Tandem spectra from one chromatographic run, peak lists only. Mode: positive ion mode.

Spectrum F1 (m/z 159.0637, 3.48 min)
    141.961 100
    140.961 42
    141.053 38
    147.030 38
    114.973 35
    113.964 34
    124.083 34
    131.972 33
    118.942 27
    129.863 18

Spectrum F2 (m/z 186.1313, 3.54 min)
    181.124 100
    163.115 83
    162.010 74
    186.132 50
    164.118 40
    98.979 36
    145.103 32
    141.987 32
    143.999 28
    125.984 27
    184.121 27
    181.101 26
    167.008 25
    97.965 24
    99.058 23
    127.092 23
    134.014 22
    84.956 21
    146.108 19
    164.158 19
    158.144 18
    125.030 16

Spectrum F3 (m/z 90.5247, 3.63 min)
    88.022 100
    79.017 56
    74.975 9
    88.094 3

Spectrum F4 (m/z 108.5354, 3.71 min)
    88.018 100
    96.009 84
    97.992 60
    98.985 52

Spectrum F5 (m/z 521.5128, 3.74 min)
    498.502 100
    401.141 70
    384.942 60
    357.926 56
    97.992 52
    513.779 51
    319.872 50
    425.938 49
    209.890 48
    407.887 47
    507.494 47
    272.893 45
    345.912 45
    420.992 45
    368.347 44
    115.086 43
    232.894 43
    321.927 43
    519.332 43
    319.943 38
    340.876 38
    234.959 37

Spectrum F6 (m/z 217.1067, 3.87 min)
    217.104 100
    191.043 41
    141.051 39
    175.956 38
    176.978 36
    174.937 32
    179.228 32
    174.018 28
    190.000 25
    194.940 21

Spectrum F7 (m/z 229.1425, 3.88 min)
    212.169 100
    199.146 66
    86.103 63
    158.047 61
    165.005 54
    207.108 53
    180.012 50
    222.005 48
    206.034 47
    101.950 46
    148.088 45
    214.923 41
    187.079 39
    214.166 38
    121.031 33
    125.850 30
    201.059 29
    152.117 5

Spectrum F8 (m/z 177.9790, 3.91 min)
    150.016 100
    146.987 77
    120.050 69
    154.992 56
    114.073 53
    137.079 49
    155.974 48
    156.006 47
    144.011 38
    135.948 35
    131.974 31
    136.073 26
    161.965 16
    84.943 5

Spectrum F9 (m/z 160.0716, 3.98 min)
    118.987 100
    97.969 79
    116.975 71
    160.071 71
    142.973 61
    148.992 47

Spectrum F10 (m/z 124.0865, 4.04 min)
    124.087 100
    122.034 27
    111.037 23
    109.027 20

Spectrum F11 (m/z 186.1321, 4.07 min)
    163.115 100
    145.106 67
    186.132 49
    127.094 34
    164.117 23
    181.125 18
    120.978 13
    143.020 12
    125.985 10
    146.108 10
    106.957 10
    167.140 9
    181.096 9
    182.131 9
    103.056 9
    75.023 9
    157.989 9
    181.022 8
    79.020 8
    143.995 8
    163.950 8
    179.980 7

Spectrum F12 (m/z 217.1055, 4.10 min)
    217.105 100
    105.035 28
    194.985 24
    134.956 23
    193.008 23
    195.997 23
    116.005 23
    205.085 22
    160.877 21
    193.945 20
    208.025 18
    124.117 16
    131.967 16
    97.922 16
    116.067 12
    195.972 10
    143.099 2

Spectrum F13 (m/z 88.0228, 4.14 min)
    88.025 100
    79.018 77

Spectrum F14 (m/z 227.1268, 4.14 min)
    227.127 100
    114.091 59
    166.970 42
    134.888 38
    185.024 36
    143.994 33
    152.063 33
    94.061 30
    212.041 29
    199.025 28
    191.098 28
    160.007 27
    185.979 26
    147.110 25
    209.136 22
    161.091 22
    191.180 21
    211.133 19
    158.988 17
    146.963 14
    181.059 13
    169.031 10

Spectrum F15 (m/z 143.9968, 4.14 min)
    104.007 100
    125.985 92
    122.022 89
    143.998 69
    121.966 51
    83.017 50
    84.958 45
    125.040 41
    124.931 40
    99.094 22
    85.020 18

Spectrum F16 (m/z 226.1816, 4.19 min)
    226.184 100
    162.004 50
    194.061 47
    205.062 47
    198.184 47
    114.091 44
    140.992 39
    147.989 39
    142.965 37
    128.106 35
    147.114 34
    180.172 29
    167.044 28
    169.006 28
    208.171 22
    176.201 12

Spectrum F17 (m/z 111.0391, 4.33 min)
    88.020 100
    79.018 82
    87.004 76
    78.998 69
    91.022 64
    97.030 63
    108.018 60
    109.039 56
    96.011 53
    96.997 52
    106.033 48

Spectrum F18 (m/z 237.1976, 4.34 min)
    192.139 100
    193.140 17
    158.983 13
    183.237 12
    119.049 11
    212.992 10
    181.013 9
    213.953 9
    194.946 8
    183.138 8
    195.969 8
    216.043 8
    180.845 6

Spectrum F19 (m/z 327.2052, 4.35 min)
    214.122 100
    133.087 18
    280.949 13
    286.280 13
    116.000 13
    214.149 13
    305.115 13
    322.091 12
    215.142 12
    307.024 12
    251.073 11
    241.980 11
    253.936 11
    215.126 10
    267.273 10
    217.129 9
    170.963 9
    125.095 9
    136.073 9
    215.130 8
    309.223 8
    194.929 8

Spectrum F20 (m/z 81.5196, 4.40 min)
    79.018 100

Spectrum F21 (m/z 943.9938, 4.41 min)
    943.987 100
    214.122 71
    788.763 64
    531.789 63
    563.384 56
    181.085 52
    450.799 52
    832.671 52
    187.117 49
    426.960 49
    716.274 48
    243.067 46
    649.729 46
    851.386 45
    390.072 44
    504.984 44
    702.612 43
    402.970 42
    838.009 42
    856.254 42
    930.496 42
    431.718 39

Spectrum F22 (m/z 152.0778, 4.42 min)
    129.062 100
    152.077 86
    120.055 73
    111.052 63
    119.044 63
    133.056 59
    124.050 53
    150.074 48
    147.025 43
    97.990 36
    130.015 35
    148.025 23
    128.032 20

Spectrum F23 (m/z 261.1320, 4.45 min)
    261.133 100
    245.148 34
    162.009 32
    219.058 32
    110.968 30
    180.017 29
    196.938 28
    203.990 26
    123.042 25
    179.993 23
    202.012 22
    84.958 19
    203.037 19
    119.957 18
    147.050 17
    195.146 17
    219.969 16
    221.046 16
    229.138 10
    151.980 8

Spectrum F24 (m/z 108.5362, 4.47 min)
    77.996 100
    95.030 95
    79.012 92
    97.034 90
    87.002 80
    97.074 63
    99.035 20

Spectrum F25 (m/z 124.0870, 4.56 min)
    124.089 100
    82.028 19
    115.097 10

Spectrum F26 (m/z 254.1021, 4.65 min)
    254.100 100
    172.099 77
    146.855 33
    167.137 32
    133.100 29
    230.075 29
    158.019 27
    146.994 26
    191.027 23
    209.084 23
    239.150 23
    87.043 20
    166.095 19
    173.971 15
    214.124 14
    239.190 14
    219.126 13
    231.289 12
    172.127 12
    217.156 11
    231.837 10
    232.115 8

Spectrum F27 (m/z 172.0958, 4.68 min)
    125.138 100
    114.092 95
    149.940 86
    132.003 85
    112.083 80
    143.994 76
    158.986 69
    160.080 55
    162.008 55
    172.096 54
    150.013 46
    84.958 39
    155.972 39
    153.987 7

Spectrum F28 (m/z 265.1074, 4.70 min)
    135.115 100
    150.991 88
    260.887 84
    194.985 72
    198.922 70
    229.084 66
    145.993 64
    237.104 63
    243.092 55
    249.203 55
    211.107 54
    154.100 42
    235.939 27

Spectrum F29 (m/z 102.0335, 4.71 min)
    88.023 100
    79.016 41
    97.029 12
    87.979 12
    100.032 10
    98.030 10
    88.083 5

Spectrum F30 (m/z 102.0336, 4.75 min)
    88.023 100
    79.017 68
    97.027 23
    100.034 18
    91.029 16
    87.893 15
    88.005 15
    84.961 9
    88.936 7

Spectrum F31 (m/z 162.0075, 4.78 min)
    139.980 100
    121.968 35
    125.984 33
    101.948 29
    143.992 28
    138.999 25
    84.956 24
    117.979 24
    122.973 21
    121.061 20
    151.079 16
    142.944 14
    140.026 8

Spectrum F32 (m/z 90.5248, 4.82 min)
    88.022 100
    80.034 69
    87.008 47
    89.022 44
    79.012 21
    79.037 15
    82.006 10

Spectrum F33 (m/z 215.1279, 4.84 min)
    105.054 100
    110.045 47
    169.948 42
    106.056 39
    191.013 39
    123.067 38
    155.059 38
    202.127 36
    172.957 36
    190.983 35
    196.964 35
    128.981 32
    170.051 32
    115.998 32
    102.067 26
    151.941 25
    193.989 25
    173.986 21
    176.027 18
    83.070 10
    135.055 10
    136.080 7

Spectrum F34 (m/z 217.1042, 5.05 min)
    217.105 100
    164.978 48
    152.950 43
    153.937 42
    188.022 41
    205.139 39
    135.965 37
    151.980 32
    188.971 28
    128.990 28
    175.035 26
    193.002 26
    158.084 25
    164.126 21
    174.995 21
    143.992 21
    100.120 10
    133.826 3

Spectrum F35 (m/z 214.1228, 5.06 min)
    125.989 100
    214.124 77
    198.042 71
    201.996 65
    167.009 64
    190.975 62
    113.963 55
    195.002 55
    198.112 55
    97.989 54
    153.105 46
    189.970 36
    84.958 30
    143.990 30
    193.176 30
    94.923 7

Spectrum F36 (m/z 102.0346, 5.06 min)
    88.022 100
    79.017 50
    97.029 38
    78.960 18
    100.032 14
    79.092 5
    91.096 4

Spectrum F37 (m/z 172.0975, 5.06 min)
    132.003 100
    150.016 84
    87.043 79
    114.090 56
    153.942 49
    148.018 15
    133.845 7

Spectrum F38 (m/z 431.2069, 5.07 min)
    133.066 100
    297.133 74
    134.072 55
    319.039 42
    111.043 41
    136.073 40
    147.073 40
    273.826 39
    319.103 38
    173.077 37
    352.916 35
    133.830 31
    311.931 31
    331.217 31
    351.186 29
    343.180 27
    406.938 26
    384.878 25
    300.141 22
    320.198 22
    371.911 16
    367.164 14

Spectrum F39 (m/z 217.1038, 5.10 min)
    217.103 100
    160.992 59
    157.939 47
    187.059 43
    84.959 42
    194.942 42
    199.089 36
    175.963 35
    194.967 35
    188.149 34
    163.039 22
    80.012 5

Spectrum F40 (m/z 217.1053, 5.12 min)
    217.105 100
    158.086 30
    198.050 26
    170.061 23
    200.022 21
    112.070 20
    206.996 20
    88.951 17
    178.999 17
    191.007 17
    142.042 15
    203.887 2
    209.055 2

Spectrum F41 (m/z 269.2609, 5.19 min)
    269.262 100
    123.944 18
    82.024 17
    187.115 15
    186.115 13
    206.934 13
    101.071 13
    228.122 12
    243.074 11
    139.009 11
    152.107 11
    157.088 9
    102.019 9
    208.998 9
    168.048 7

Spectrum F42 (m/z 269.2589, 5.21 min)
    269.259 100
    144.966 25
    113.960 23
    265.912 23
    173.137 21
    192.891 21
    82.024 20
    238.037 19
    179.073 19
    236.925 19
    186.111 17
    233.079 15
    83.030 15
    223.027 15
    246.060 15
    155.049 15
    195.106 14
    245.023 13
    192.960 12
    217.785 2
    252.252 2

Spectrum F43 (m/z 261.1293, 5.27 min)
    261.133 100
    179.052 37
    134.946 36
    186.114 36
    206.059 34
    178.991 32
    109.099 31
    97.988 25
    163.006 23
    240.128 22
    173.952 22
    119.954 21
    86.963 19
    247.128 18
    198.952 17
    144.983 17
    221.977 16
    222.010 16
    183.092 11
    221.042 11
    157.130 10
    235.974 10

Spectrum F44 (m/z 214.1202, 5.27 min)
    112.119 100
    176.066 88
    84.965 78
    125.987 64
    197.055 64
    170.191 61
    196.110 61
    98.989 58
    131.059 56
    144.001 54
    202.012 39

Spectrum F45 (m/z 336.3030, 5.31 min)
    336.308 100
    237.883 36
    319.276 34
    315.077 32
    136.083 27
    276.903 26
    164.150 22
    142.090 22
    206.189 22
    236.866 22
    223.163 21
    222.077 20
    312.960 20
    313.100 20
    268.906 19
    177.085 19
    316.168 18
    293.314 17
    221.201 11
    188.047 9
    246.200 9
    122.094 7

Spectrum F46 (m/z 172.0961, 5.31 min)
    114.091 100
    134.949 95
    132.004 69
    155.010 67
    130.061 63
    155.147 58
    87.038 54
    131.931 49
    143.997 48
    152.963 46
    152.945 31
    133.062 17
    118.990 6
    161.811 6

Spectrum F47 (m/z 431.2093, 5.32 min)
    119.086 100
    135.080 47
    133.061 41
    147.062 39
    89.066 36
    415.218 36
    377.912 31
    129.058 29
    120.092 26
    281.144 26
    416.216 26
    136.083 26
    295.126 24
    214.872 24
    369.919 24
    372.206 24
    347.198 23
    279.128 23
    99.041 22
    305.989 22
    410.169 22
    175.925 22

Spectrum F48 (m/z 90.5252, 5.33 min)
    88.022 100
    90.525 58
    88.528 57
    79.020 52
    76.518 32
    88.283 27
    81.341 4

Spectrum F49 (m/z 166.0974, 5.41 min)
    166.096 100
    124.085 86
    84.960 33
    144.000 32
    152.957 30
    141.979 27
    157.959 22
    102.968 22
    113.098 22
    149.065 18
    162.005 17
    87.043 16
    125.095 15
    125.985 14
    107.969 5
    126.858 2

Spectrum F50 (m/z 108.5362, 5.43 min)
    96.011 100
    87.004 91
    88.023 91
    97.996 83
    97.025 42
    98.864 28
    97.933 16
    105.935 7

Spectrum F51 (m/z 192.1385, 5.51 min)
    192.141 100
    119.050 23
    182.031 22
    170.903 21
    155.912 21
    149.964 19
    173.062 19
    134.012 18
    167.982 18
    131.032 16
    125.984 16
    87.073 15
    135.059 15
    152.019 15
    168.942 14
    151.106 13
    170.952 13
    120.055 13
    102.967 13
    133.966 12
    173.106 12
    169.976 11

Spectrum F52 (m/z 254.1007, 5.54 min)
    172.097 100
    254.102 64
    97.992 64
    172.132 42
    171.988 38
    212.041 38
    191.029 33
    173.106 27
    194.998 27
    227.075 27
    197.119 27
    239.152 25
    232.100 24
    204.956 23
    232.033 21
    194.080 20
    195.913 17
    144.907 3

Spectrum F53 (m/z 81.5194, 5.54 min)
    79.016 100
    81.518 29
    79.820 10
    77.919 3

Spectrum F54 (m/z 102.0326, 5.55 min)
    88.023 100
    79.018 60
    97.028 42
    84.963 20
    97.011 17
    99.950 9
    82.999 8
    80.981 8
    90.017 7

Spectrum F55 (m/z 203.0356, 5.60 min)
    144.000 100
    162.005 96
    163.003 82
    158.983 75
    180.024 65
    178.949 63
    102.065 55
    130.060 55
    161.108 55
    177.023 47
    101.950 43
    144.102 43
    161.023 43
    185.126 43
    160.990 40
    97.991 32
    145.003 31

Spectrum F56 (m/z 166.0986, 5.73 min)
    166.096 100
    124.088 62
    143.997 30
    107.062 19
    134.049 18
    145.063 18
    125.989 18
    105.976 15
    124.895 12
    84.961 12
    125.067 12
    147.074 5
    124.915 5

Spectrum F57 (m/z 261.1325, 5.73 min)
    261.135 100
    258.180 20
    128.983 20
    203.042 19
    245.971 19
    183.095 17
    216.766 17
    242.132 16
    107.971 15
    182.104 15
    162.011 15
    205.139 15
    224.048 15
    180.044 10
    259.283 9
    180.110 8
    171.064 6
    214.970 6
    180.089 5
    145.106 2

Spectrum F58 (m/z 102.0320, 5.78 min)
    88.023 100
    84.959 20
    97.029 17
    79.016 15
    100.030 12
    79.913 4
    79.092 2
    97.050 2

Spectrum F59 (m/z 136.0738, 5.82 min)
    136.075 100
    131.974 20

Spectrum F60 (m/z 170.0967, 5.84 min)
    170.097 100
    109.100 11
    133.098 10
    114.030 10
    110.094 7
    122.972 6

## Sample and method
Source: Pan troglodytes
MS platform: maXis
Preparation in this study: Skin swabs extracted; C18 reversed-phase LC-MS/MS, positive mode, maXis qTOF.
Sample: material: skin swab; method: C18 reversed-phase, positive mode, maXis
Study: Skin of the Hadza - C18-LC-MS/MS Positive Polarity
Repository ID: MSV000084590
